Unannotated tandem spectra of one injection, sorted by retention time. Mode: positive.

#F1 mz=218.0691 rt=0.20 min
- picco 54.985: 36
- picco 56.964: 32
- picco 71.949: 24
- picco 98.970: 1000
- picco 116.979: 66
- picco 129.047: 11
- picco 139.994: 186
- picco 158.003: 246
- picco 158.987: 194
- picco 159.024: 53
- picco 176.012: 28
- picco 176.997: 47
- picco 177.034: 19
- picco 200.012: 41
- picco 200.049: 18
- picco 201.100: 19

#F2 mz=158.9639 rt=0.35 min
- picco 54.984: 99
- picco 55.018: 17
- picco 56.964: 133
- picco 60.045: 36
- picco 64.975: 415
- picco 71.953: 29
- picco 72.043: 88
- picco 97.057: 40
- picco 98.970: 1000
- picco 99.974: 104
- picco 111.046: 24

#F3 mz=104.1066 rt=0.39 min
- picco 58.065: 269
- picco 59.072: 20
- picco 60.081: 349
- picco 104.103: 1000

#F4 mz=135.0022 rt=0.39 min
- picco 59.057: 25
- picco 98.976: 156
- picco 135.004: 1000

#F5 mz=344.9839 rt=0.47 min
- picco 104.993: 250
- picco 105.029: 27
- picco 153.073: 33
- picco 154.079: 27
- picco 180.980: 117
- picco 181.016: 97
- picco 199.030: 66
- picco 225.002: 32
- picco 229.093: 40
- picco 229.134: 32
- picco 238.909: 33
- picco 241.039: 42
- picco 262.982: 1000
- picco 285.146: 126
- picco 303.968: 28
- picco 327.211: 68
- picco 328.082: 308
- picco 344.987: 897

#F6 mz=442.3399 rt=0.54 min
- picco 59.051: 82
- picco 59.058: 39
- picco 88.115: 50
- picco 102.130: 45
- picco 117.091: 159
- picco 172.949: 39
- picco 175.134: 320
- picco 291.224: 61
- picco 296.949: 15
- picco 298.945: 31
- picco 327.287: 48
- picco 355.996: 34
- picco 364.958: 51
- picco 380.947: 69
- picco 400.180: 36
- picco 407.223: 72
- picco 407.252: 36
- picco 425.307: 1000

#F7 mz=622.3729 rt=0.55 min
- picco 105.072: 31
- picco 121.062: 12
- picco 147.048: 26
- picco 203.137: 23
- picco 219.174: 896
- picco 219.202: 35
- picco 236.151: 58
- picco 387.175: 178
- picco 387.197: 53
- picco 404.206: 11
- picco 409.156: 192
- picco 409.176: 73
- picco 410.169: 11
- picco 411.156: 33
- picco 545.159: 38
- picco 622.370: 1000

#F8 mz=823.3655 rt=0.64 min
- picco 409.162: 199
- picco 437.192: 1000
- picco 823.366: 223

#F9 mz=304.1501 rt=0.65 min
- picco 57.035: 29
- picco 69.037: 48
- picco 88.114: 85
- picco 98.975: 58
- picco 104.992: 27
- picco 113.060: 999
- picco 117.019: 56
- picco 135.119: 15
- picco 158.093: 33
- picco 184.072: 35
- picco 188.068: 330
- picco 202.085: 827
- picco 204.102: 315
- picco 216.104: 169
- picco 230.120: 226
- picco 248.088: 869
- picco 262.989: 147
- picco 276.121: 1000

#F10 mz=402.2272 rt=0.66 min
- picco 88.077: 44
- picco 88.113: 1000
- picco 257.002: 111
- picco 297.960: 40

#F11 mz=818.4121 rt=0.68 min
- picco 105.072: 15
- picco 119.087: 144
- picco 135.078: 54
- picco 281.137: 17
- picco 387.178: 262
- picco 387.231: 39
- picco 404.205: 40
- picco 404.219: 75
- picco 415.211: 1000
- picco 432.238: 515
- picco 437.196: 21
- picco 818.422: 176

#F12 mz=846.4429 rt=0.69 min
- picco 119.085: 102
- picco 135.082: 25
- picco 281.139: 53
- picco 295.122: 13
- picco 397.199: 21
- picco 415.210: 1000
- picco 415.384: 11
- picco 432.238: 505
- picco 846.441: 313

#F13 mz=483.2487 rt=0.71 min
- picco 69.047: 404
- picco 119.086: 224
- picco 129.051: 10
- picco 135.079: 40
- picco 214.956: 10
- picco 257.005: 11
- picco 272.913: 15
- picco 274.927: 15
- picco 281.137: 35
- picco 283.180: 39
- picco 284.180: 11
- picco 295.124: 19
- picco 362.925: 48
- picco 378.944: 37
- picco 378.961: 12
- picco 415.213: 385
- picco 438.882: 14
- picco 483.250: 1000

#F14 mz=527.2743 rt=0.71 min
- picco 69.046: 27
- picco 113.071: 1000
- picco 123.091: 36
- picco 215.090: 24
- picco 362.943: 123
- picco 379.001: 94
- picco 419.014: 66
- picco 438.199: 236
- picco 466.929: 35
- picco 467.003: 139
- picco 467.083: 139
- picco 527.276: 950

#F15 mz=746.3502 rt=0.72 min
- picco 119.085: 134
- picco 135.080: 38
- picco 281.139: 43
- picco 415.212: 1000
- picco 417.694: 15
- picco 432.238: 490
- picco 587.957: 13
- picco 746.341: 20

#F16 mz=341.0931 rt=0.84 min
- picco 91.057: 29
- picco 98.977: 33
- picco 152.058: 34
- picco 154.928: 47
- picco 158.912: 29
- picco 165.069: 153
- picco 167.083: 69
- picco 170.072: 40
- picco 172.943: 67
- picco 177.006: 51
- picco 214.953: 137
- picco 247.048: 60
- picco 296.959: 44
- picco 314.971: 40
- picco 322.983: 91
- picco 322.995: 27
- picco 324.190: 82
- picco 341.096: 1000

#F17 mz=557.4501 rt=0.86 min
- picco 59.063: 350
- picco 298.957: 27
- picco 371.213: 91
- picco 393.161: 62
- picco 557.445: 1000

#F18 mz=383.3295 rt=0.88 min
- picco 81.072: 41
- picco 98.979: 46
- picco 130.930: 23
- picco 135.121: 8
- picco 172.941: 78
- picco 180.978: 57
- picco 243.008: 10
- picco 256.963: 101
- picco 260.956: 21
- picco 262.983: 32
- picco 274.978: 22
- picco 280.964: 22
- picco 296.956: 45
- picco 322.989: 233
- picco 323.222: 24
- picco 339.014: 12
- picco 357.017: 25
- picco 383.328: 1000

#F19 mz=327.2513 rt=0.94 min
- picco 57.075: 62
- picco 67.057: 22
- picco 98.983: 52
- picco 109.099: 14
- picco 127.113: 69
- picco 127.128: 23
- picco 146.918: 17
- picco 152.057: 50
- picco 153.067: 20
- picco 174.992: 63
- picco 215.021: 147
- picco 228.091: 31
- picco 229.105: 31
- picco 233.038: 73
- picco 251.045: 32
- picco 251.054: 59
- picco 267.004: 72
- picco 327.253: 1000

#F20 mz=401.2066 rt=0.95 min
- picco 59.063: 1000
- picco 214.961: 216
- picco 253.892: 22
- picco 260.957: 23
- picco 296.955: 264
- picco 301.171: 24
- picco 314.966: 99
- picco 340.978: 26
- picco 383.315: 82
- picco 401.208: 806

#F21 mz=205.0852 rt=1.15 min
- picco 78.954: 111
- picco 84.997: 415
- picco 102.976: 89
- picco 103.007: 507
- picco 122.942: 312
- picco 131.088: 114
- picco 145.009: 542
- picco 145.027: 90
- picco 146.980: 121
- picco 149.012: 91
- picco 149.024: 328
- picco 154.977: 124
- picco 163.947: 96
- picco 163.969: 1000
- picco 170.082: 130
- picco 175.120: 99
- picco 188.133: 240
- picco 205.084: 286

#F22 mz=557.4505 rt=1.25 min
- picco 59.064: 431
- picco 338.967: 58
- picco 372.229: 88
- picco 374.930: 89
- picco 496.953: 153
- picco 496.974: 134
- picco 497.288: 102
- picco 540.417: 53
- picco 557.451: 1000

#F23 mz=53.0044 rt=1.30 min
- picco 52.843: 44
- picco 53.006: 1000
- picco 53.155: 44

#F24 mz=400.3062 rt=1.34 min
- picco 88.113: 866
- picco 121.069: 193
- picco 165.093: 77
- picco 199.080: 112
- picco 252.895: 63
- picco 256.959: 213
- picco 256.974: 223
- picco 257.965: 341
- picco 271.154: 645
- picco 274.971: 132
- picco 277.213: 133
- picco 300.168: 92
- picco 338.968: 147
- picco 339.969: 807
- picco 357.989: 301
- picco 358.961: 151
- picco 383.276: 1000
- picco 400.301: 863

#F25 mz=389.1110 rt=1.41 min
- picco 149.045: 310
- picco 149.056: 163
- picco 191.002: 185
- picco 196.960: 150
- picco 207.033: 1000
- picco 220.965: 179
- picco 220.979: 159
- picco 222.936: 160
- picco 222.963: 160
- picco 223.065: 998
- picco 225.039: 170
- picco 263.018: 379
- picco 265.025: 174
- picco 281.054: 415
- picco 297.090: 230
- picco 299.059: 370
- picco 300.946: 325
- picco 302.969: 268

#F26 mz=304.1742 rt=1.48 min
- picco 69.034: 43
- picco 98.973: 36
- picco 104.992: 45
- picco 111.122: 65
- picco 113.060: 1000
- picco 175.015: 20
- picco 199.163: 21
- picco 200.060: 26
- picco 209.135: 33
- picco 213.144: 17
- picco 219.125: 17
- picco 221.032: 22
- picco 231.078: 25
- picco 262.982: 187
- picco 263.213: 18
- picco 287.152: 158
- picco 287.191: 41
- picco 304.173: 181

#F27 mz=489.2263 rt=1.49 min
- picco 57.072: 44
- picco 105.071: 82
- picco 127.111: 92
- picco 128.113: 58
- picco 262.979: 32
- picco 299.217: 70
- picco 300.224: 144
- picco 327.201: 64
- picco 327.250: 704
- picco 328.255: 1000
- picco 331.934: 29
- picco 355.285: 55
- picco 356.306: 41
- picco 366.854: 38
- picco 366.941: 68
- picco 410.849: 32
- picco 420.977: 32
- picco 489.222: 121

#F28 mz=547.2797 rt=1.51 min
- picco 59.063: 159
- picco 119.085: 42
- picco 136.079: 39
- picco 292.238: 50
- picco 338.972: 23
- picco 339.003: 27
- picco 354.968: 23
- picco 357.284: 57
- picco 420.999: 59
- picco 424.893: 34
- picco 442.907: 52
- picco 443.004: 26
- picco 460.969: 36
- picco 486.883: 37
- picco 503.007: 74
- picco 530.366: 48
- picco 530.392: 29
- picco 547.279: 1000

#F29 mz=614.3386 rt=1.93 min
- picco 104.107: 45
- picco 203.009: 23
- picco 262.081: 31
- picco 327.288: 25
- picco 451.219: 223
- picco 473.264: 442
- picco 496.271: 11
- picco 510.348: 12
- picco 510.372: 16
- picco 511.222: 27
- picco 511.243: 20
- picco 516.365: 40
- picco 532.337: 1000
- picco 552.295: 31
- picco 554.311: 69
- picco 554.342: 25
- picco 614.337: 756

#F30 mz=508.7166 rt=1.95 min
- picco 88.117: 467
- picco 104.105: 282
- picco 184.061: 225
- picco 184.076: 1000
- picco 323.091: 99
- picco 344.981: 205
- picco 379.172: 430
- picco 490.330: 245
- picco 491.281: 612
- picco 491.300: 817

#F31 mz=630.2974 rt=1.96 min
- picco 104.106: 24
- picco 203.008: 66
- picco 262.083: 72
- picco 327.280: 21
- picco 451.209: 24
- picco 473.263: 171
- picco 496.756: 75
- picco 514.254: 70
- picco 527.208: 473
- picco 532.312: 22
- picco 532.340: 246
- picco 545.221: 34
- picco 548.285: 25
- picco 548.311: 97
- picco 570.272: 85
- picco 570.291: 23
- picco 589.803: 47
- picco 630.305: 1000

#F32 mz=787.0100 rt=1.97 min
- picco 104.108: 25
- picco 327.289: 13
- picco 473.263: 245
- picco 532.337: 1000
- picco 533.348: 13
- picco 787.010: 173

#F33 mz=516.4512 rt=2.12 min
- picco 57.073: 23
- picco 127.112: 74
- picco 155.142: 36
- picco 327.253: 598
- picco 355.284: 1000
- picco 383.316: 18

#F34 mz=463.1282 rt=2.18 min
- picco 207.031: 412
- picco 223.065: 891
- picco 256.968: 370
- picco 281.048: 1000
- picco 297.081: 466
- picco 298.951: 839
- picco 299.058: 275
- picco 342.015: 515
- picco 342.974: 383
- picco 355.071: 465
- picco 357.028: 346
- picco 358.964: 377
- picco 371.101: 230
- picco 380.954: 932
- picco 402.954: 224
- picco 430.089: 214
- picco 444.816: 302
- picco 446.123: 235

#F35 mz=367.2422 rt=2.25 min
- picco 57.070: 30
- picco 59.062: 62
- picco 88.115: 64
- picco 175.012: 70
- picco 202.975: 14
- picco 220.975: 116
- picco 244.937: 16
- picco 247.011: 16
- picco 263.025: 82
- picco 264.953: 49
- picco 279.092: 135
- picco 280.103: 118
- picco 281.017: 85
- picco 307.003: 35
- picco 367.247: 1000

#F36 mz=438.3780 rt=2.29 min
- picco 57.074: 10
- picco 89.061: 178
- picco 89.073: 49
- picco 133.085: 265
- picco 177.117: 30
- picco 195.123: 75
- picco 239.149: 1000
- picco 239.169: 14
- picco 256.961: 112
- picco 257.964: 27
- picco 274.973: 101
- picco 275.989: 26
- picco 317.984: 24
- picco 318.202: 16
- picco 377.975: 35
- picco 378.187: 89
- picco 421.351: 538
- picco 438.380: 972

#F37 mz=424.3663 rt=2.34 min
- picco 71.087: 32
- picco 89.062: 256
- picco 130.930: 29
- picco 133.085: 222
- picco 151.097: 31
- picco 159.118: 48
- picco 177.113: 118
- picco 180.976: 51
- picco 195.125: 35
- picco 239.150: 1000
- picco 256.963: 40
- picco 323.002: 68
- picco 323.224: 45
- picco 338.971: 70
- picco 363.811: 48
- picco 406.315: 76
- picco 407.331: 668
- picco 424.360: 715

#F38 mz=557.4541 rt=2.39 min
- picco 59.063: 321
- picco 59.074: 46
- picco 89.066: 22
- picco 123.142: 13
- picco 256.968: 95
- picco 332.929: 195
- picco 338.966: 38
- picco 358.073: 45
- picco 371.214: 46
- picco 371.228: 23
- picco 372.234: 91
- picco 373.116: 69
- picco 437.260: 74
- picco 496.956: 317
- picco 555.614: 56
- picco 557.447: 1000

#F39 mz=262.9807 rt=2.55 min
- picco 83.001: 118
- picco 98.975: 81
- picco 101.008: 156
- picco 102.971: 83
- picco 104.993: 429
- picco 105.008: 70
- picco 113.057: 44
- picco 143.018: 136
- picco 143.056: 101
- picco 161.026: 173
- picco 162.003: 41
- picco 180.979: 196
- picco 202.968: 78
- picco 203.068: 78
- picco 203.110: 78
- picco 244.913: 85
- picco 249.908: 43
- picco 262.981: 1000

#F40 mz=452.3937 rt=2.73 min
- picco 89.062: 96
- picco 133.086: 139
- picco 177.117: 115
- picco 239.150: 1000
- picco 271.934: 114
- picco 271.952: 136
- picco 392.210: 82
- picco 417.335: 63
- picco 435.266: 302
- picco 435.342: 108
- picco 435.369: 385
- picco 452.396: 426

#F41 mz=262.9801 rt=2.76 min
- picco 82.999: 132
- picco 83.015: 27
- picco 101.008: 259
- picco 102.969: 27
- picco 104.995: 606
- picco 119.026: 32
- picco 143.020: 247
- picco 143.056: 159
- picco 161.031: 78
- picco 161.064: 162
- picco 162.005: 25
- picco 180.976: 228
- picco 203.037: 70
- picco 203.073: 70
- picco 203.108: 91
- picco 204.939: 127
- picco 221.130: 58
- picco 262.980: 1000

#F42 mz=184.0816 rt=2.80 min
- picco 83.000: 1000
- picco 101.010: 888
- picco 119.018: 189
- picco 121.974: 137
- picco 124.022: 602
- picco 143.020: 59
- picco 143.030: 59
- picco 143.051: 207
- picco 161.064: 126
- picco 165.964: 159
- picco 165.984: 32

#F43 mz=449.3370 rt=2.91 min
- picco 59.063: 868
- picco 194.957: 15
- picco 238.951: 30
- picco 256.963: 40
- picco 300.962: 19
- picco 300.984: 19
- picco 366.976: 21
- picco 367.245: 74
- picco 389.036: 22
- picco 449.337: 1000

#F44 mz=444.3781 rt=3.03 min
- picco 59.063: 590
- picco 88.114: 25
- picco 102.128: 30
- picco 315.180: 47
- picco 340.017: 12
- picco 427.307: 207
- picco 444.376: 1000

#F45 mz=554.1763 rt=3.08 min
- picco 73.049: 27
- picco 207.033: 77
- picco 223.064: 285
- picco 225.045: 41
- picco 266.999: 163
- picco 268.979: 20
- picco 281.050: 233
- picco 285.011: 50
- picco 297.082: 73
- picco 299.064: 43
- picco 341.015: 29
- picco 355.071: 740
- picco 371.101: 1000
- picco 429.088: 21
- picco 445.124: 38
- picco 519.138: 37
- picco 537.148: 85
- picco 554.176: 187

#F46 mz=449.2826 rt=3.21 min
- picco 59.063: 66
- picco 104.993: 76
- picco 315.222: 77
- picco 367.281: 1000
- picco 375.237: 15
- picco 388.996: 11
- picco 389.262: 127
- picco 389.281: 24
- picco 449.283: 374

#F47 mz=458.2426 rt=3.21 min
- picco 113.951: 33
- picco 114.087: 44
- picco 145.982: 25
- picco 156.028: 38
- picco 187.985: 28
- picco 206.000: 389
- picco 322.166: 74
- picco 324.187: 630
- picco 327.286: 311
- picco 327.299: 93
- picco 337.950: 75
- picco 342.193: 214
- picco 398.212: 82
- picco 398.240: 31
- picco 440.231: 178
- picco 441.276: 86
- picco 458.244: 1000

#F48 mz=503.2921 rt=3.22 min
- picco 309.211: 602
- picco 310.215: 18
- picco 327.219: 177
- picco 383.249: 107
- picco 425.253: 14
- picco 443.268: 1000
- picco 444.266: 48
- picco 461.280: 35
- picco 503.299: 30

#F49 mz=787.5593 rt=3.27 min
- picco 261.107: 10
- picco 309.208: 203
- picco 327.220: 85
- picco 345.232: 12
- picco 383.247: 93
- picco 401.259: 68
- picco 443.269: 1000
- picco 461.276: 51
- picco 475.294: 16
- picco 581.232: 11
- picco 635.495: 88
- picco 653.506: 106
- picco 725.226: 11
- picco 727.233: 12
- picco 727.538: 371
- picco 787.560: 949

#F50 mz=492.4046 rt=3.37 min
- picco 60.082: 15
- picco 88.114: 11
- picco 102.129: 1000
- picco 175.110: 10
- picco 251.046: 188
- picco 307.109: 293
- picco 325.220: 52
- picco 363.171: 736
- picco 369.014: 33
- picco 383.027: 11
- picco 397.077: 17
- picco 397.093: 11
- picco 411.102: 56
- picco 419.234: 457
- picco 457.177: 37
- picco 475.186: 27
- picco 475.297: 916
- picco 492.404: 296

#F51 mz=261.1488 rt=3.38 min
- picco 98.976: 1000
- picco 99.980: 390
- picco 116.984: 104
- picco 140.002: 243
- picco 141.005: 138
- picco 141.040: 48
- picco 158.997: 260
- picco 159.032: 116
- picco 160.000: 187
- picco 160.033: 96
- picco 177.009: 55
- picco 177.047: 61
- picco 180.975: 62
- picco 201.029: 130
- picco 201.060: 55
- picco 242.952: 49
- picco 242.988: 42
- picco 261.147: 85

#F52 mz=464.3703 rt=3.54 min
- picco 74.098: 662
- picco 88.113: 55
- picco 171.139: 303
- picco 207.026: 36
- picco 214.951: 98
- picco 223.060: 94
- picco 223.071: 37
- picco 341.023: 93
- picco 343.015: 151
- picco 381.963: 49
- picco 391.281: 41
- picco 429.085: 139
- picco 431.092: 87
- picco 447.096: 261
- picco 447.126: 71
- picco 447.233: 71
- picco 447.338: 80
- picco 464.366: 1000

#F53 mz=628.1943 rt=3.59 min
- picco 73.052: 13
- picco 207.025: 37
- picco 223.062: 236
- picco 241.072: 23
- picco 266.998: 120
- picco 281.051: 179
- picco 285.008: 31
- picco 297.086: 70
- picco 299.058: 35
- picco 341.016: 129
- picco 355.070: 1000
- picco 371.101: 998
- picco 429.086: 213
- picco 445.121: 221
- picco 584.015: 27
- picco 593.148: 18
- picco 611.167: 73
- picco 628.197: 598

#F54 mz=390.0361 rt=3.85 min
- picco 149.021: 101
- picco 149.039: 43
- picco 155.145: 44
- picco 201.149: 251
- picco 216.949: 87
- picco 223.061: 18
- picco 229.149: 36
- picco 229.179: 223
- picco 271.944: 136
- picco 349.059: 220
- picco 355.286: 1000

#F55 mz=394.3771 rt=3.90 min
- picco 59.063: 516
- picco 133.086: 112
- picco 149.023: 739
- picco 150.027: 1000
- picco 151.030: 911
- picco 152.031: 327
- picco 167.036: 70
- picco 168.039: 97
- picco 169.041: 153
- picco 177.110: 97
- picco 195.120: 383
- picco 229.933: 179
- picco 281.165: 95
- picco 282.171: 213
- picco 359.287: 86
- picco 377.273: 70
- picco 377.328: 419
- picco 394.378: 198

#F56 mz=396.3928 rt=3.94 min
- picco 59.063: 1000
- picco 88.112: 76
- picco 154.034: 90
- picco 172.043: 142
- picco 185.152: 98
- picco 190.918: 66
- picco 216.951: 89
- picco 247.981: 66
- picco 256.967: 125
- picco 274.973: 70
- picco 292.005: 62
- picco 295.191: 139
- picco 355.201: 158
- picco 379.209: 64
- picco 379.242: 64
- picco 379.310: 293
- picco 379.361: 164
- picco 396.395: 365

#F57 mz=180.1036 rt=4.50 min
- picco 60.083: 118
- picco 60.974: 41
- picco 78.986: 358
- picco 79.957: 12
- picco 97.000: 26
- picco 152.125: 48
- picco 163.131: 150
- picco 180.104: 1000

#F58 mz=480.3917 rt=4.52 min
- picco 88.113: 745
- picco 89.114: 281
- picco 207.033: 137
- picco 209.030: 151
- picco 223.063: 406
- picco 269.004: 214
- picco 281.050: 519
- picco 283.045: 375
- picco 283.057: 238
- picco 297.079: 364
- picco 299.081: 140
- picco 357.071: 508
- picco 371.104: 326
- picco 372.099: 167
- picco 373.098: 1000
- picco 420.332: 548
- picco 463.127: 137
- picco 480.386: 171

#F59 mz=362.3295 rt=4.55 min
- picco 57.037: 24
- picco 57.073: 88
- picco 67.057: 14
- picco 81.073: 16
- picco 103.074: 11
- picco 127.111: 157
- picco 145.126: 25
- picco 201.148: 638
- picco 241.987: 40
- picco 302.076: 18
- picco 327.253: 1000
- picco 345.261: 19
- picco 345.273: 19
- picco 362.330: 452

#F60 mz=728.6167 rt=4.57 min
- picco 57.072: 13
- picco 71.090: 12
- picco 113.132: 13
- picco 149.023: 255
- picco 167.034: 88
- picco 261.145: 29
- picco 279.159: 120
- picco 338.135: 16
- picco 338.344: 16
- picco 360.328: 20
- picco 391.174: 15
- picco 391.283: 1000
- picco 719.952: 10

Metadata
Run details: run type: standard; material: lipid standards; method: positive mode
Project: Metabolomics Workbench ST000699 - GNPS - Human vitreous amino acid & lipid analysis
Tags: Metabolomics Workbench, ST000699, MS analysis
